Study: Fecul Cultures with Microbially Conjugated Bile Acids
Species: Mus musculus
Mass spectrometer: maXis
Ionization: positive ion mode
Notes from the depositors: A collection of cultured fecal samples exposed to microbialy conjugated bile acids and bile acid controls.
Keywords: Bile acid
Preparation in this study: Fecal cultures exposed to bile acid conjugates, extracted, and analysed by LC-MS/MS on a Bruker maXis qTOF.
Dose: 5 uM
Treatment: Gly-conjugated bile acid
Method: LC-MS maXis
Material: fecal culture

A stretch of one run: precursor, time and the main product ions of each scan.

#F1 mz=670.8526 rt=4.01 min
300.190 100
201.121 80
358.195 63
173.127 31
634.331 27
359.201 20
463.255 19
227.101 15
217.132 14
263.135 12
435.256 12
301.188 11
245.127 10
136.076 10
283.144 9
235.143 9
464.244 8
408.188 8
202.124 6
270.117 6
213.157 6
521.257 6
668.319 5
635.338 5
295.132 5
255.167 5
537.277 4
326.171 4
199.111 4
282.173 4
197.131 4
311.137 4
261.119 4
279.135 4
480.250 3
360.202 3

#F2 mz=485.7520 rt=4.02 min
185.164 100
399.166 67
213.159 57
130.062 51
256.144 49
284.128 47
183.111 44
228.133 38
229.115 34
327.201 34
101.070 26
244.090 21
195.074 18
400.159 18
118.083 17
212.105 17
384.150 16
86.094 15
326.139 15
184.104 14
353.176 14
186.165 13
311.173 13
159.089 12
416.185 12
398.180 12
327.124 11
344.134 10
370.205 10
88.037 10
479.149 9
136.074 9
302.116 9
84.048 9
227.103 9
133.055 9

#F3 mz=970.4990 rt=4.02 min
644.303 100
970.501 84
758.343 22
645.314 21
610.339 20
725.372 16
853.421 13
399.163 12
513.210 12
327.202 11
759.354 11
244.125 11
953.489 8
285.135 7
328.196 7
646.310 7
440.250 6
425.260 6
726.383 6
125.071 6
400.167 6
583.346 6
103.055 6
284.136 5
667.273 5
627.268 5
952.492 5
855.432 5
118.087 5
424.263 5
854.427 5
883.404 5
332.154 5
204.092 5
522.228 5
611.340 5

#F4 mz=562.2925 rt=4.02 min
263.137 100
264.143 24
217.130 22
166.083 15
230.113 11
226.152 11
120.081 10
173.094 10
245.124 8
201.109 8
209.092 8
229.154 8
235.140 7
187.134 7
284.117 6
286.144 6
84.079 6
136.072 6
389.040 6
430.725 6
213.081 6
214.116 6
233.155 5
474.266 5
170.097 5
202.128 5
378.199 5
489.236 5
361.188 5
395.246 5
467.247 5
210.085 5
422.201 5
536.298 5
143.120 5
456.237 5

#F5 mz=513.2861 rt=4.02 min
245.112 100
171.149 25
455.265 18
246.115 14
199.143 13
342.184 13
120.081 11
173.126 7
185.164 7
472.294 6
456.265 6
187.107 6
209.090 6
261.157 6
227.107 5
427.268 5
172.153 5
101.072 4
425.216 4
229.159 4
458.274 4
126.057 4
212.134 3
306.142 3
355.174 3
201.119 3
277.079 3
143.119 3
488.295 3
244.135 3
262.919 3
486.277 3
358.210 3
196.082 2
242.145 2
267.138 2

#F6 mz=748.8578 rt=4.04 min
263.136 100
277.082 26
264.141 13
259.072 12
196.057 11
392.176 5
278.083 5
374.169 4
213.086 4
217.130 4
521.201 4
503.199 4
209.091 3
185.090 3
588.302 3
166.084 3
748.862 3
245.127 3
265.144 2

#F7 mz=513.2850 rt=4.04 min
245.110 100
171.148 24
246.117 15
199.141 14
342.179 11
455.263 10
456.262 9
427.265 9
120.080 8
148.064 7
217.135 6
227.108 6
472.290 6
486.266 5
195.111 5
358.204 5
86.094 4
343.178 4
200.144 3
487.257 3
209.087 3
87.099 3
375.242 3
314.181 3
355.156 2
172.149 2
173.126 2
473.294 2
126.051 2
267.107 2

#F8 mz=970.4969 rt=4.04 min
644.301 100
970.500 57
645.306 29
399.164 18
284.137 16
725.357 16
246.142 13
726.358 13
327.198 13
853.422 12
527.226 11
758.346 11
854.438 8
610.341 8
759.346 7
229.151 7
626.293 7
424.260 6
583.344 6
640.359 6
627.276 6
708.328 6
120.079 6
582.327 6
256.141 6
328.187 6
953.472 5
176.052 5
216.100 5
514.221 5
370.183 5
647.349 5
244.092 5
530.224 5
354.214 4
513.194 4

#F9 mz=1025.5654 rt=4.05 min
1025.565 100
827.431 75
781.465 41
828.432 30
782.449 17
583.320 17
186.077 9
1022.511 8
373.166 8
830.445 7
811.714 7
245.109 7
945.294 7
356.162 6
654.395 6
879.524 6
173.091 6
229.158 6
455.254 6
940.155 6
353.180 6
526.841 5
264.144 5
1017.169 5
373.122 5
1023.546 5
948.920 5
653.397 5
887.319 5
644.299 5
464.253 5
746.270 5
244.085 5
730.285 5
246.143 4
872.751 4

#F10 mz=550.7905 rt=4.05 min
230.111 100
337.223 20
213.079 16
365.217 15
338.228 11
136.074 10
231.116 10
360.187 9
252.138 8
133.057 7
376.180 6
86.095 6
137.085 6
183.149 6
263.143 5
235.139 5
496.270 5
201.119 5
245.127 5
366.219 5
87.103 4
229.152 4
461.258 4
233.122 4
155.078 3
201.142 3
241.030 3
337.098 3
407.148 3
312.128 3
481.312 3
202.131 3
237.145 3
327.200 3
453.210 3
239.122 3

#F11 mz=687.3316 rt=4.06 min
229.152 100
440.247 23
212.101 12
217.079 10
288.114 9
230.155 9
441.247 7
213.121 5
343.195 4
534.222 3
423.218 3
472.202 3
309.144 3
183.146 3
619.278 2
647.306 2
292.129 2

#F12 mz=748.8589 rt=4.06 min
263.137 100
277.084 36
264.139 15
392.176 9
259.071 8
196.059 7
217.133 5
213.121 5
521.204 5
265.145 5
374.167 3
120.079 3
185.089 3
278.090 3
247.141 3
260.063 2
715.377 2
503.193 2
166.085 2
136.076 2
279.081 2
522.190 2

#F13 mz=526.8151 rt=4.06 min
229.153 100
187.106 20
230.155 18
215.102 6
183.147 5
441.760 5
171.110 4
171.147 3
425.207 3
136.074 3
188.111 3
494.230 3
143.117 3
251.149 3
524.343 2
393.213 2
211.142 2
365.186 2
169.135 2
442.267 2
523.330 2
325.223 2

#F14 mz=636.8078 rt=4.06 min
229.152 100
440.248 21
230.155 14
212.100 11
534.216 10
500.205 9
187.068 7
441.246 5
423.221 4
353.145 4
343.188 4
518.220 3
553.331 3
309.143 3
86.095 3
419.189 3
160.094 2
263.135 2
535.252 2
245.147 2
314.147 2
332.154 2
184.108 2

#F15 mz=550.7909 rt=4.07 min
230.112 100
337.222 25
365.212 19
245.126 16
136.072 14
213.085 11
263.137 10
173.123 8
231.113 8
229.159 7
183.148 7
129.100 6
235.142 6
240.168 6
102.053 5
232.117 5
252.136 5
155.077 5
264.138 5
118.080 4
115.083 4
221.090 4
215.138 4
84.075 4
302.146 4
529.787 4
186.073 4
339.208 4
207.094 4
496.244 4
337.105 4
462.235 4
86.094 4
518.287 4
286.190 4
356.108 4

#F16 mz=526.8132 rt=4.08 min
229.153 100
230.156 12
187.108 7
171.111 4
441.763 4
86.095 4
526.812 4
183.147 4
376.214 3
215.099 2
523.331 2
143.115 2

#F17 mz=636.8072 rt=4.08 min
229.153 100
440.246 26
230.154 19
534.216 11
212.102 11
187.068 8
185.090 8
309.145 6
353.142 5
441.250 5
284.125 5
343.197 5
159.075 5
263.139 4
535.227 4
183.144 4
423.219 4
516.206 3
184.104 3
500.212 3
518.227 3
371.147 3
233.152 3
535.768 3
354.166 3
488.210 2
166.055 2
629.285 2
167.081 2
215.140 2
583.307 2
245.149 2
326.172 2

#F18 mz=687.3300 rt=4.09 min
229.152 100
440.247 35
230.156 14
288.117 14
212.100 12
217.077 12
441.251 8
343.199 8
534.221 5
423.223 5
619.271 4
167.079 4
201.119 3
553.325 3
620.274 3
231.101 3
442.264 3
218.083 3
219.130 3
472.201 3
344.197 2
570.291 2
326.164 2
454.194 2
264.137 2
187.138 2
678.818 2
647.302 2

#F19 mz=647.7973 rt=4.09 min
229.155 100
230.154 18
233.148 13
440.250 13
120.077 11
270.110 11
462.220 11
166.083 10
314.160 10
122.062 9
230.117 9
534.227 8
217.123 8
302.169 8
185.087 8
102.048 8
226.114 8
426.695 8
351.136 7
263.137 7
470.244 7
115.086 7
209.088 7
295.150 7
212.097 7
411.184 7
227.133 6
441.261 6
463.686 6
186.113 6
356.115 6
567.284 6
152.060 6
341.179 6
367.204 6
234.148 6

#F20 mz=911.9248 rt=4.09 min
229.153 100
440.249 84
737.307 41
738.311 25
441.253 23
287.133 17
230.161 15
755.397 14
450.194 13
551.242 11
527.280 11
739.333 9
343.193 9
666.265 8
451.196 7
648.273 7
719.297 7
349.152 6
422.232 6
217.117 5
428.210 5
212.094 5
647.307 5
423.221 5
442.253 5
529.308 4
552.247 4
720.327 4
526.815 4
452.188 4
908.151 4
274.149 4
136.075 4
203.099 4
553.346 4
858.640 4

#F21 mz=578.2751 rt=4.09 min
279.131 100
136.074 19
357.146 14
280.134 13
229.153 10
504.219 8
263.134 7
182.074 6
233.121 6
185.167 5
539.254 5
101.071 5
270.179 4
442.199 4
229.087 4
243.099 4
389.213 4
184.074 3
339.144 3
340.122 3
292.119 3
358.138 3
195.043 3
120.082 3
342.180 3
540.254 3
261.127 3
246.120 3
459.189 3
188.096 3
487.201 3
201.104 3
86.095 3
330.155 3
455.170 3
213.159 2

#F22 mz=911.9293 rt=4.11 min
229.152 100
440.245 97
737.307 44
441.249 25
738.310 16
755.388 13
230.154 12
719.302 9
212.098 9
666.278 9
551.242 8
450.196 7
553.334 7
739.313 5
343.195 5
720.297 5
667.277 5
287.128 5
269.123 4
911.926 3
422.196 3
902.455 3
442.251 3
230.112 3
756.387 3
630.245 3
647.295 3
533.229 2
217.119 2
213.103 2
668.352 2
527.281 2
709.322 2

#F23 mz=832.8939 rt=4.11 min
229.152 100
440.248 95
441.252 21
212.100 15
579.243 15
230.153 9
755.390 8
580.236 6
341.179 6
562.220 6
343.193 4
442.258 4
423.220 4
553.324 4
443.251 4
647.305 3
358.191 3
508.210 3
832.889 3
561.229 3
756.376 3
86.096 3
309.158 3
534.214 3
551.239 2
213.101 2
763.319 2
395.222 2
830.380 2
534.245 2

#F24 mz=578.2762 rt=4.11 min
279.131 100
229.151 22
280.135 20
185.161 16
357.149 14
129.098 7
340.127 7
229.095 7
504.224 6
213.157 6
233.125 4
136.073 4
230.146 4
442.181 4
261.120 4
216.092 4
120.082 3
459.194 3
505.201 3
470.266 3
573.273 3
217.132 3
358.129 3
371.216 3
270.172 3
460.198 3
276.134 3
419.212 2
198.089 2
234.133 2
246.122 2
460.552 2
118.084 2
245.133 2
509.230 2
390.223 2

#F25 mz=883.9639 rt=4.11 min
244.129 100
300.190 32
463.261 29
440.253 28
229.154 24
883.963 19
707.374 14
245.128 13
357.217 12
441.248 11
187.103 9
230.152 8
246.135 8
203.098 8
391.181 7
878.141 7
435.261 7
212.102 7
424.214 6
864.341 6
212.144 6
199.109 6
734.857 6
879.421 6
201.120 6
301.193 6
811.438 6
302.187 5
652.842 5
819.304 5
464.231 5
827.404 5
880.442 5
881.498 5
213.123 5
130.049 5

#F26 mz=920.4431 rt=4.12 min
440.248 100
229.152 92
737.309 44
918.478 38
640.358 21
738.298 21
755.387 20
441.250 18
719.281 14
450.195 14
666.267 14
641.362 14
911.932 13
739.317 12
212.101 12
269.126 11
287.130 10
230.154 10
642.346 8
920.444 8
342.208 7
688.298 7
344.194 6
756.381 6
787.385 6
798.847 6
528.279 6
915.567 6
907.028 6
217.111 5
341.176 5
374.220 5
737.070 5
667.282 5
740.321 5
233.128 5

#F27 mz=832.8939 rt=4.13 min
440.249 100
229.153 88
441.252 24
579.241 15
212.102 12
230.156 12
755.392 8
343.197 7
580.237 6
442.256 4
832.899 3
292.125 3
562.212 3
423.222 3
508.203 2
534.249 2
553.332 2

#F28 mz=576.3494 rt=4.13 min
229.153 100
185.163 91
279.132 51
213.158 36
270.177 11
230.156 10
214.158 7
280.140 7
247.104 7
576.346 6
231.158 6
506.206 6
505.205 5
358.133 5
357.152 5
101.069 4
136.073 4
441.755 4
171.110 4
186.163 4
442.755 4
510.793 4
526.843 4
243.104 4
233.127 4
271.181 4
187.102 4
553.752 3
511.291 3
539.242 3
302.152 3
119.052 3
410.250 3
470.268 3
120.080 3
471.220 3

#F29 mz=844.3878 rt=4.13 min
229.154 100
440.253 71
441.255 34
212.100 16
230.155 16
844.392 12
579.238 11
264.135 10
833.390 9
580.241 9
244.128 9
553.328 6
292.131 6
509.209 5
393.182 5
462.230 5
508.208 5
755.388 4
343.191 4
245.129 4
442.264 4
756.387 4
832.907 4
491.195 4
554.337 3
261.082 3
341.187 3
562.239 3
327.173 3
421.176 3
551.237 3
423.232 3
247.105 2
275.100 2
394.177 2
534.227 2

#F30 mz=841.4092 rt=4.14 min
229.153 100
440.248 93
579.239 18
441.248 14
230.154 13
244.126 12
212.100 11
580.239 9
562.201 8
755.397 7
832.893 6
343.193 6
292.122 6
833.398 5
668.350 5
756.391 5
462.224 3
245.121 3
293.137 3
581.229 3
759.394 3
553.330 3
824.887 3
640.374 3
833.886 3
379.121 2
318.200 2
213.114 2
322.146 2
323.167 2
442.254 2
341.188 2
423.217 2
787.434 2
733.410 2
183.139 2
